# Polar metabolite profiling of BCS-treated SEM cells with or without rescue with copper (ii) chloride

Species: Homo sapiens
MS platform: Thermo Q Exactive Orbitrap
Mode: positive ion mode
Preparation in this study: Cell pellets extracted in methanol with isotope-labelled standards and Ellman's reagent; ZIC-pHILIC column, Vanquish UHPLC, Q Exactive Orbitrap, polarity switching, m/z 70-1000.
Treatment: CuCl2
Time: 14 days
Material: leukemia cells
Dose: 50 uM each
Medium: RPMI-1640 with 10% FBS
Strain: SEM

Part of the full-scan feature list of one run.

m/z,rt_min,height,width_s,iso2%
194.066,11.04,6.3e4,30,-
184.082,11.04,5.9e4,9,-
210.061,11.06,7.1e5,12,-
136.062,11.06,6.5e5,7,-
589.042,11.06,4.1e5,12,-
611.021,11.06,1.2e5,10,-
330.102,11.06,9.5e4,12,-
366.065,11.06,8.2e4,26,-
321.092,11.06,7.0e4,24,-
291.082,11.09,7.1e5,13,-
191.066,11.09,1.6e5,18,-
130.123,11.09,1.0e5,191,-
180.050,11.09,1.0e5,16,-
426.989,11.09,8.7e4,16,-
259.056,11.09,6.6e4,15,-
737.990,11.11,7.3e5,13,20
759.968,11.11,1.9e5,16,-
567.059,11.11,1.5e5,10,-
140.034,11.11,1.2e5,86,-
191.128,11.11,1.1e5,510,-
214.099,11.11,9.2e4,21,-
184.065,11.11,8.2e4,10,-
428.073,11.11,7.2e4,9,-
753.963,11.11,7.0e4,10,-
681.477,11.11,6.0e4,138,-
422.035,11.14,8.0e5,13,-
139.018,11.14,1.2e5,33,-
97.029,11.14,1.0e5,10,-
212.084,11.14,9.2e4,26,-
260.196,11.14,7.8e4,17,-
212.104,11.14,7.6e4,16,-
912.000,11.14,7.5e4,9,-
213.094,11.14,6.5e4,18,-
97.027,11.14,6.3e4,13,-
547.000,11.16,2.3e5,15,-
627.945,11.16,1.9e5,18,-
206.113,11.16,1.3e5,26,-
241.034,11.16,1.1e5,19,-
190.050,11.16,1.0e5,513,-
553.949,11.16,7.2e4,26,-
179.064,11.16,6.1e4,378,-
589.007,11.19,7.2e5,13,18
601.951,11.19,1.4e5,18,-
194.085,11.19,1.3e5,26,-
563.920,11.19,1.1e5,18,-
545.958,11.19,1.1e5,18,-
168.069,11.19,6.7e4,83,-
365.081,11.21,8.0e5,33,-
560.922,11.21,2.7e5,20,-
567.967,11.21,2.4e5,17,-
746.095,11.21,1.2e5,11,-
280.066,11.21,9.1e4,24,-
586.974,11.21,8.7e4,15,-
97.991,11.21,8.4e4,30,-
611.972,11.21,8.2e4,12,-
369.099,11.21,8.1e4,7,-
533.999,11.21,6.2e4,9,-
567.927,11.21,6.2e4,17,-
519.260,11.21,6.1e4,44,-
551.953,11.24,4.4e5,21,-
243.026,11.24,1.9e5,11,-
247.056,11.24,1.8e5,17,-
589.951,11.24,7.3e4,29,-
335.071,11.24,6.7e4,12,-
348.069,11.26,2.6e5,23,-
303.047,11.26,1.9e5,12,-
104.107,11.26,1.5e5,24,-
364.064,11.26,7.6e4,11,-
284.098,11.26,6.3e4,53,-
159.040,11.29,1.6e5,11,-
322.076,11.29,9.9e4,35,-
706.011,11.29,6.8e4,8,-
199.033,11.31,7.8e5,9,-
258.061,11.31,3.9e5,11,-
294.082,11.31,1.2e5,20,-
88.039,11.31,7.9e4,12,-
259.045,11.31,6.1e4,14,-
317.047,11.34,2.8e5,12,-
312.092,11.34,1.1e5,15,-
281.098,11.34,6.8e4,39,-
362.118,11.36,1.3e5,12,-
375.113,11.39,1.6e5,11,-
287.037,11.39,8.2e4,11,-
387.064,11.39,7.8e4,27,-
307.065,11.41,1.1e5,12,-
744.079,11.41,8.5e4,9,-
319.112,11.41,7.9e4,14,-
365.067,11.44,2.1e5,12,-
360.113,11.44,2.1e5,12,-
248.077,11.44,1.5e5,14,-
155.082,11.44,1.3e5,33,-
381.040,11.44,7.0e4,12,-
181.008,11.46,2.0e5,29,-
245.027,11.46,8.2e4,9,-
175.181,11.49,1.8e5,36,-
363.150,11.49,1.8e5,11,-
343.053,11.51,3.4e5,12,-
631.167,11.51,7.1e4,6,-
287.087,11.51,6.7e4,9,-
350.155,11.54,1.6e5,12,-
187.000,11.54,9.5e4,14,-
346.087,11.54,6.1e4,9,-
288.071,11.56,1.5e5,12,-
404.024,11.56,1.4e5,17,-
484.276,11.59,1.2e5,14,-
236.124,11.59,1.2e5,20,-
290.146,11.59,8.5e4,12,-
146.165,11.64,3.0e5,37,-
128.954,11.64,6.8e4,15,-
175.144,11.67,1.9e5,17,-
250.051,11.67,7.2e4,32,-
391.960,11.69,6.1e4,29,-
238.038,11.69,6.0e4,9,-
367.092,11.72,1.4e5,254,-
364.098,11.74,2.2e5,12,-
258.061,11.77,2.0e5,12,-
134.967,11.77,1.0e5,21,-
746.095,11.79,1.5e5,14,-
123.040,11.82,5.9e5,15,15
170.092,11.82,3.4e5,114,-
347.071,11.82,2.9e5,12,-
230.971,11.82,1.4e5,9,-
289.066,11.82,8.1e4,24,-
329.058,11.82,8.1e4,14,-
368.059,11.82,7.1e4,11,-
139.988,11.82,6.3e4,12,-
195.025,11.84,6.6e5,11,15
164.067,11.84,3.8e5,18,17
228.975,11.84,3.3e5,11,-
156.991,11.84,3.3e5,12,-
141.051,11.84,2.9e5,17,-
217.045,11.84,1.8e5,12,-
213.036,11.84,1.6e5,12,-
115.964,11.84,1.5e5,14,-
158.986,11.84,1.3e5,12,-
236.051,11.84,1.2e5,12,-
254.996,11.84,1.2e5,14,-
270.002,11.84,1.1e5,12,-
265.976,11.84,9.6e4,12,-
82.014,11.84,8.9e4,15,-
153.993,11.84,8.8e4,11,-
117.960,11.84,7.5e4,9,-
276.071,11.87,1.8e5,12,-
264.071,11.87,1.2e5,12,-
212.056,11.87,8.1e4,11,-
117.114,11.89,3.9e5,12,-
310.086,11.89,3.2e5,11,-
207.109,11.89,1.7e5,12,-
613.154,11.89,1.6e5,12,-
281.026,11.89,1.0e5,11,-
619.162,11.92,7.7e5,12,10
164.103,11.92,4.1e5,21,-
675.079,11.92,2.7e5,12,49
590.088,11.92,1.2e5,11,-
641.146,11.92,1.1e5,11,-
208.093,11.92,7.1e4,26,-
203.150,11.95,5.9e5,15,-
215.016,11.95,5.1e5,11,-
277.102,11.95,2.4e5,11,-
210.061,11.95,1.9e5,12,-
156.948,11.95,7.7e4,21,-
230.990,11.95,6.1e4,6,-
259.093,11.95,6.1e4,9,-
193.034,11.97,6.9e4,8,-
388.086,11.97,6.3e4,18,-
322.076,12.00,4.7e5,12,-
454.096,12.00,1.6e5,12,-
278.087,12.00,6.1e4,18,-
319.076,12.02,8.5e4,11,-
248.077,12.02,6.4e4,17,-
199.108,12.02,6.0e4,58,-
263.087,12.05,5.0e5,12,-
249.072,12.05,2.4e5,12,-
245.077,12.05,2.2e5,12,-
164.920,12.05,1.4e5,11,-
208.045,12.05,7.3e4,17,-
271.054,12.05,6.1e4,6,-
142.939,12.07,3.0e5,11,-
262.888,12.07,9.9e4,9,-
201.040,12.07,9.6e4,12,-
215.081,12.10,1.9e5,9,-
280.066,12.10,1.6e5,14,-
184.108,12.10,1.4e5,76,-
212.087,12.10,6.6e4,18,-
621.934,12.12,7.0e4,9,-
524.955,12.17,4.2e5,14,14
506.958,12.17,3.5e5,17,-
444.030,12.17,2.8e5,23,-
528.941,12.17,9.4e4,18,-
561.966,12.17,7.1e4,15,-
435.218,12.17,6.4e4,131,-
522.932,12.17,6.3e4,15,-
566.923,12.17,6.1e4,12,-
547.972,12.20,5.6e5,14,15
523.971,12.20,3.1e5,20,-
528.926,12.20,1.6e5,17,-
274.041,12.20,1.4e5,15,-
305.061,12.20,8.9e4,12,-
563.946,12.20,7.5e4,11,-
546.938,12.20,6.3e4,12,-
